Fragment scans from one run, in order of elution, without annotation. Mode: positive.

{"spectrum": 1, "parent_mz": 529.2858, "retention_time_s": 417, "peakList": [[177.0536, 7], [259.1147, 24], [345.1177, 14], [423.2111, 9], [439.2668, 100], [440.2772, 18], [453.2830, 27]]}

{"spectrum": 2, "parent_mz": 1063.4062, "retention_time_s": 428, "peakList": [[189.0552, 1], [243.1024, 2], [261.1127, 5], [262.1154, 3], [283.0945, 15], [284.0963, 2], [543.1993, 100], [544.2021, 33], [545.2047, 7]]}

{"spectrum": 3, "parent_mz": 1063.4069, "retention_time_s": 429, "peakList": [[261.1135, 1], [262.1151, 2], [283.0953, 17], [284.0940, 3], [543.1983, 100], [544.2006, 31], [545.2056, 9], [589.2425, 2]]}

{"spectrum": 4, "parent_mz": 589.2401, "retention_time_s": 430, "peakList": [[189.0553, 8], [243.1016, 3], [261.1124, 3], [283.0939, 55], [284.0989, 9], [329.1366, 100], [330.1412, 21], [331.1429, 3], [587.3227, 4], [589.2427, 74]]}

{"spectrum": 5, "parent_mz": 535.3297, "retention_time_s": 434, "peakList": [[131.0499, 4], [159.0466, 2], [177.0571, 2], [187.0387, 4], [189.0549, 100], [190.0584, 9], [201.0522, 4], [243.1022, 32], [244.1032, 3], [261.1134, 25]]}

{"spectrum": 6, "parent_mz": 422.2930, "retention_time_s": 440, "peakList": [[109.1030, 4], [123.1171, 3], [137.1324, 10], [175.1464, 5], [232.1354, 4], [257.2258, 10], [304.2645, 100], [305.2666, 31], [321.1448, 3], [422.2909, 71]]}

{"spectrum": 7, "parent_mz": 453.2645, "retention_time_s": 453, "peakList": [[145.1010, 9], [201.1638, 9], [267.1740, 22], [295.2065, 100], [296.2116, 28], [332.2954, 7], [370.3085, 7], [388.3245, 6], [450.3224, 18], [451.3234, 8]]}

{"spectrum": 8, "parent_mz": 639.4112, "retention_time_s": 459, "peakList": [[240.0066, 5], [283.0944, 14], [639.4096, 100]]}

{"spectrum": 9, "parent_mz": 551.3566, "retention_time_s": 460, "peakList": [[133.1009, 30], [135.0817, 5], [137.0949, 27], [181.1592, 13], [182.1634, 6], [191.1442, 9], [199.1699, 5], [325.2055, 6], [479.2472, 5], [551.3580, 100]]}

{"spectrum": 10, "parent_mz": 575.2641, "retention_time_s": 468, "peakList": [[135.1178, 19], [153.1286, 17], [163.0387, 68], [164.0420, 10], [189.0547, 100], [190.0565, 7], [243.1019, 45], [244.1048, 9], [261.1130, 36], [262.1151, 9]]}

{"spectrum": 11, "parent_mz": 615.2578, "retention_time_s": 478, "peakList": [[135.1183, 12], [153.1278, 31], [189.0550, 50], [190.0580, 8], [203.0346, 100], [204.0374, 13], [215.0336, 14], [243.1008, 32], [261.1127, 33], [262.1189, 5]]}

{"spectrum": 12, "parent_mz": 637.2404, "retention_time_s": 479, "peakList": [[196.0132, 11], [214.0236, 12], [240.0032, 39], [241.0477, 13], [242.0544, 9], [283.0950, 100], [284.0975, 17], [484.1126, 71], [485.1172, 24], [637.2401, 54]]}

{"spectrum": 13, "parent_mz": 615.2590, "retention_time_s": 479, "peakList": [[135.1160, 10], [153.1270, 14], [189.0552, 52], [190.0575, 7], [203.0342, 100], [204.0365, 11], [215.0353, 19], [243.1027, 22], [261.1129, 28], [262.1158, 5]]}

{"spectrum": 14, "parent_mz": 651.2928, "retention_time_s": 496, "peakList": [[184.0147, 8], [185.0214, 23], [299.0664, 4], [327.2288, 15], [335.1270, 6], [337.1433, 8], [489.2603, 70], [490.2654, 23], [491.2688, 8], [651.2928, 100]]}

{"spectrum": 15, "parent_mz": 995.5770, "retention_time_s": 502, "peakList": [[309.2196, 64], [327.2320, 38], [337.2184, 35], [355.2250, 49], [443.2805, 100], [444.2858, 34], [629.3321, 81], [630.3311, 40], [885.5453, 46], [886.5531, 34]]}

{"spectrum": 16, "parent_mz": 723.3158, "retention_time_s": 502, "peakList": [[240.0039, 13], [337.1411, 13], [369.1682, 5], [377.1365, 5], [409.1623, 5], [538.1609, 80], [539.1628, 52], [540.1671, 10], [568.1696, 6], [723.3153, 100]]}

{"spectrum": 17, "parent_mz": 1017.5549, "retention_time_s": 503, "peakList": [[1017.5530, 100]]}

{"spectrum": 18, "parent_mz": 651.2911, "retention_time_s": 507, "peakList": [[185.0215, 13], [321.1480, 21], [322.1472, 5], [337.1415, 57], [338.1453, 9], [489.2571, 5], [498.1658, 100], [499.1700, 53], [500.1729, 13], [651.2931, 95]]}

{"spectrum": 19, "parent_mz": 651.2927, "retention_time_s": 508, "peakList": [[156.0184, 8], [185.0206, 16], [321.1479, 23], [322.1488, 6], [337.1408, 61], [338.1455, 12], [498.1644, 100], [499.1695, 57], [500.1746, 11], [651.2926, 90]]}

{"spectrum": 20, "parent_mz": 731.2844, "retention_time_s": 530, "peakList": [[184.0732, 38], [240.0018, 14], [376.1274, 12], [377.1358, 65], [378.1394, 20], [529.2592, 19], [530.2628, 30], [578.1544, 100], [579.1608, 52], [731.2831, 77]]}

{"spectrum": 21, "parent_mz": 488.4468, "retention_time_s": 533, "peakList": [[402.4123, 26], [403.4089, 4], [486.4405, 5], [488.4469, 100]]}

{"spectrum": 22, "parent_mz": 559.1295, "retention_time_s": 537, "peakList": [[223.0647, 6], [224.0639, 5], [225.0640, 4], [299.0702, 4], [301.0657, 4], [356.0676, 4], [357.0716, 10], [358.0642, 5], [359.0750, 3], [559.1316, 100]]}

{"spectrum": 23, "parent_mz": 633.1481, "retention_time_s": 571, "peakList": [[223.0630, 10], [225.0453, 4], [285.0132, 4], [287.0065, 5], [299.0632, 7], [355.0715, 7], [356.0739, 7], [357.0667, 17], [358.0676, 5], [633.1496, 100]]}

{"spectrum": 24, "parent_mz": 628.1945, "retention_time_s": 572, "peakList": [[223.0639, 60], [225.0450, 22], [285.0103, 40], [286.0094, 16], [299.0631, 46], [355.0697, 100], [356.0704, 34], [357.0680, 34], [359.0266, 18], [371.1015, 26]]}

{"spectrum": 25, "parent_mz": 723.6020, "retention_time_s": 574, "peakList": [[595.4697, 1], [723.6012, 100]]}

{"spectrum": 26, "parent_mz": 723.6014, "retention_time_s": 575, "peakList": [[595.4722, 1], [723.6016, 100]]}

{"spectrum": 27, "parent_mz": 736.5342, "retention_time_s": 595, "peakList": [[184.0738, 1], [282.2797, 1], [736.5337, 100]]}

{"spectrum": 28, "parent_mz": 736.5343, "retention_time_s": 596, "peakList": [[184.0766, 2], [282.2828, 1], [320.2547, 1], [482.3077, 1], [554.5158, 1], [736.5326, 100]]}

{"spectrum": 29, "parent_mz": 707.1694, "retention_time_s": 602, "peakList": [[223.0620, 8], [287.0074, 4], [299.0587, 4], [300.0653, 5], [355.0759, 6], [356.0705, 6], [357.0693, 11], [360.0294, 4], [361.0237, 8], [707.1696, 100]]}

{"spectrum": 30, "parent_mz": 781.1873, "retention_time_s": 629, "peakList": [[184.0739, 100], [185.0784, 4], [223.0662, 3], [281.0506, 4], [299.0623, 5], [301.0604, 4], [355.0697, 7], [356.0737, 5], [357.0708, 7], [781.1866, 56]]}

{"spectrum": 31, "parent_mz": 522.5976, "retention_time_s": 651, "peakList": [[190.9059, 7], [381.3362, 5], [522.5987, 100]]}

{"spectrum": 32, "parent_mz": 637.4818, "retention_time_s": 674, "peakList": [[197.0804, 5], [283.2614, 15], [311.2971, 13], [312.2980, 6], [337.2764, 5], [637.4772, 100]]}

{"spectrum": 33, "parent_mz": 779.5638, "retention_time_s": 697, "peakList": [[497.3118, 12], [498.3138, 3], [523.3214, 7], [524.3228, 5], [613.4786, 29], [614.4844, 14], [615.4976, 3], [639.4934, 9], [640.4999, 8], [779.5647, 100]]}

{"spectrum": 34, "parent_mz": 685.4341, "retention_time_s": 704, "peakList": [[295.8951, 2], [685.4357, 100]]}

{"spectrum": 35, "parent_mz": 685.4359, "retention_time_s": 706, "peakList": [[685.4359, 100]]}

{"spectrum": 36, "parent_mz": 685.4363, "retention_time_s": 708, "peakList": [[685.4363, 100]]}

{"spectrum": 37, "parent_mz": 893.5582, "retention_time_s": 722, "peakList": [[539.2417, 100], [540.2455, 37], [541.2502, 7], [555.2318, 2], [583.2264, 3], [614.2543, 4], [615.2581, 26], [616.2613, 12], [617.2641, 5], [893.5544, 38]]}

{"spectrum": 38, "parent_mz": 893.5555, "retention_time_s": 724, "peakList": [[539.2433, 100], [540.2461, 37], [541.2496, 7], [542.2430, 2], [583.2330, 4], [614.2484, 3], [615.2571, 29], [616.2617, 11], [617.2653, 2], [893.5539, 35]]}

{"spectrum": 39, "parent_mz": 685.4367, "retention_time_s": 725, "peakList": [[615.4973, 96], [616.5002, 37], [617.5011, 9], [618.4944, 3], [685.4366, 100]]}

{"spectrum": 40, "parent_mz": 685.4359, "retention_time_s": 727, "peakList": [[90.9770, 3], [615.4970, 74], [616.4988, 34], [617.5017, 10], [683.6118, 3], [685.4349, 100]]}

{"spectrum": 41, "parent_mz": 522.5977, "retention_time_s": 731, "peakList": [[519.3618, 4], [522.5983, 100]]}

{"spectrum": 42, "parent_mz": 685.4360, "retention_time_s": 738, "peakList": [[622.4882, 3], [683.4547, 4], [683.5107, 3], [685.4366, 100]]}

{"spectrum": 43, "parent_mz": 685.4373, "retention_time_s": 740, "peakList": [[665.5110, 3], [683.4209, 3], [685.4356, 100]]}

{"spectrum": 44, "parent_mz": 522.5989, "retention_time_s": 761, "peakList": [[522.5975, 100]]}

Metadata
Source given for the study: food metagenome
Instrument: maXis
Preparation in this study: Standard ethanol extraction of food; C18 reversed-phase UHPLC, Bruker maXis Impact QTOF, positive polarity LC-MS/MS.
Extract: ethanol
Method: C18 UHPLC, positive mode, maXis Impact
Material: Grapefruit_peel
Data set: GFOP - Food - plate26 fruit/veg mixed
Accession: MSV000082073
